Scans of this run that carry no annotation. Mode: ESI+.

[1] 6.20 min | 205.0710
{"peaks": {"77.042": 0.030,"105.073": 0.019,"107.073": 0.018,"126.055": 0.011,"127.052": 0.076,"127.059": 0.096,"128.056": 0.012,"128.062": 0.035,"147.009": 0.013,"164.065": 0.013,"165.069": 0.028,"165.079": 0.017,"166.072": 0.015,"177.074": 0.035,"178.078": 0.281,"179.083": 0.057,"179.096": 0.024,"189.070": 0.341,"190.078": 0.614,"191.081": 0.091,"202.077": 0.313,"203.084": 1.000}}

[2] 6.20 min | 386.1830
{"peaks": {"114.098": 0.018,"123.053": 0.012,"159.012": 0.012,"159.080": 0.012,"159.117": 0.012,"163.019": 0.013,"185.095": 0.037,"239.168": 0.014,"242.132": 0.020,"244.111": 0.012,"256.105": 0.012,"271.163": 0.028,"286.115": 0.034,"286.130": 0.013,"296.164": 0.017,"298.141": 0.020,"304.134": 1.000,"305.129": 0.047,"305.143": 0.062,"346.171": 0.017,"346.195": 0.012,"386.187": 0.017}}

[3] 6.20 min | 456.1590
{"peaks": {"87.009": 0.019,"87.044": 0.033,"111.043": 0.021,"129.059": 0.019,"149.024": 0.385,"150.035": 0.016,"157.049": 0.205,"189.057": 0.035,"202.182": 0.020,"207.067": 0.358,"208.073": 0.025,"215.092": 1.000,"216.094": 0.068,"216.105": 0.021,"229.061": 0.017,"265.108": 0.278,"266.117": 0.034,"336.123": 0.027,"341.024": 0.025,"341.040": 0.017,"378.952": 0.016,"421.154": 0.016}}

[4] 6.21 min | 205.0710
{"peaks": {"79.054": 0.016,"107.072": 0.016,"119.085": 0.013,"121.087": 0.016,"127.054": 0.222,"128.061": 0.050,"129.067": 0.017,"144.099": 0.027,"145.104": 0.026,"148.094": 0.018,"149.030": 0.014,"151.059": 0.014,"165.071": 0.060,"177.073": 0.026,"178.078": 0.165,"179.083": 0.028,"189.070": 0.223,"190.078": 0.529,"191.083": 0.062,"202.078": 0.216,"203.086": 1.000,"205.067": 0.013}}

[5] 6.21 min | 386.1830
{"peaks": {"55.058": 0.018,"57.073": 0.021,"95.085": 0.021,"114.091": 0.020,"138.058": 0.024,"149.031": 0.040,"183.099": 0.022,"185.099": 0.031,"189.099": 0.019,"201.086": 0.018,"209.018": 0.039,"283.078": 0.022,"284.153": 0.019,"286.123": 0.030,"287.144": 0.029,"304.133": 1.000,"305.115": 0.023,"305.137": 0.141,"305.147": 0.055,"305.185": 0.026,"368.194": 0.022,"369.167": 0.021}}

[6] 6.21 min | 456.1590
{"peaks": {"87.010": 0.016,"87.044": 0.028,"99.089": 0.017,"111.046": 0.020,"112.113": 0.014,"121.033": 0.019,"129.054": 0.028,"129.060": 0.038,"149.024": 0.437,"150.029": 0.023,"157.049": 0.171,"158.053": 0.016,"189.051": 0.029,"207.065": 0.318,"215.093": 1.000,"216.093": 0.079,"229.043": 0.023,"242.055": 0.013,"265.107": 0.313,"266.111": 0.032,"336.116": 0.014,"336.239": 0.015}}

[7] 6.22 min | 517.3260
{"peaks": {"118.087": 0.142,"150.136": 0.106,"210.150": 0.221,"237.189": 0.694,"265.177": 0.142,"294.092": 0.105,"308.260": 0.366,"336.243": 0.254,"336.260": 0.859,"337.255": 0.468,"354.266": 0.769,"354.281": 0.200,"355.271": 0.247,"382.259": 0.226,"400.269": 0.158,"407.327": 0.276,"435.330": 0.113,"453.336": 1.000,"454.332": 0.227,"454.351": 0.140,"463.336": 0.132,"499.349": 0.297}}

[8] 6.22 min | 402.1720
{"peaks": {"120.080": 0.037,"124.050": 0.036,"149.023": 0.246,"157.049": 0.039,"179.083": 0.044,"182.067": 0.050,"197.048": 0.058,"199.202": 0.037,"207.067": 0.168,"212.070": 0.093,"216.080": 0.042,"255.091": 0.091,"287.164": 0.043,"302.108": 0.094,"302.120": 0.094,"311.262": 0.047,"320.129": 1.000,"321.134": 0.199,"365.139": 0.049,"367.155": 0.045,"384.281": 0.046,"386.179": 0.037}}

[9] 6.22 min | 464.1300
{"peaks": {"107.093": 0.239,"114.085": 0.182,"118.046": 0.191,"149.026": 0.308,"157.058": 0.178,"207.065": 0.718,"208.134": 0.195,"209.075": 0.170,"247.066": 0.491,"248.067": 0.451,"249.065": 0.304,"250.066": 0.354,"256.037": 0.174,"262.189": 0.255,"265.103": 0.495,"266.104": 0.325,"266.114": 1.000,"267.107": 0.191,"268.111": 0.539,"285.245": 0.284,"344.088": 0.188,"424.178": 0.195}}

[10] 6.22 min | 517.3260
{"peaks": {"72.084": 0.176,"118.086": 0.162,"207.069": 0.246,"228.162": 0.152,"237.184": 0.521,"265.113": 0.145,"308.269": 0.302,"329.148": 0.351,"336.255": 1.000,"354.263": 0.484,"382.184": 0.145,"407.328": 0.801,"408.334": 0.244,"414.327": 0.134,"416.200": 0.150,"418.128": 0.145,"446.362": 0.126,"453.335": 0.789,"454.331": 0.176,"483.248": 0.136,"499.338": 0.237,"510.406": 0.138}}

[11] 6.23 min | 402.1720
{"peaks": {"114.095": 0.067,"120.084": 0.067,"149.022": 0.334,"149.035": 0.098,"155.137": 0.074,"197.050": 0.083,"205.145": 0.093,"207.062": 0.201,"207.073": 0.146,"237.074": 0.065,"242.148": 0.091,"255.098": 0.088,"263.258": 0.151,"302.117": 0.140,"302.132": 0.130,"320.129": 1.000,"320.150": 0.098,"321.134": 0.145,"343.196": 0.125,"345.097": 0.071,"346.267": 0.091,"361.152": 0.066}}

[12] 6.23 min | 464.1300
{"peaks": {"133.106": 0.668,"149.026": 1.000,"151.023": 0.393,"207.062": 0.696,"207.072": 0.651,"210.074": 0.464,"210.151": 0.581,"218.119": 0.487,"239.080": 0.548,"247.060": 0.794,"248.066": 0.440,"249.123": 0.409,"266.112": 0.723,"267.113": 0.401,"268.117": 0.706,"268.214": 0.542,"268.235": 0.424,"280.227": 0.495,"282.119": 0.456,"297.250": 0.943,"342.186": 0.409,"447.330": 0.479}}

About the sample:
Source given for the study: cover crops
Preparation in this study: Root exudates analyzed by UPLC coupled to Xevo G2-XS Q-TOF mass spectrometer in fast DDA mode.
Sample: material: root exudate
Dataset: CoverCrop RootExudates LCMS/MS DDA
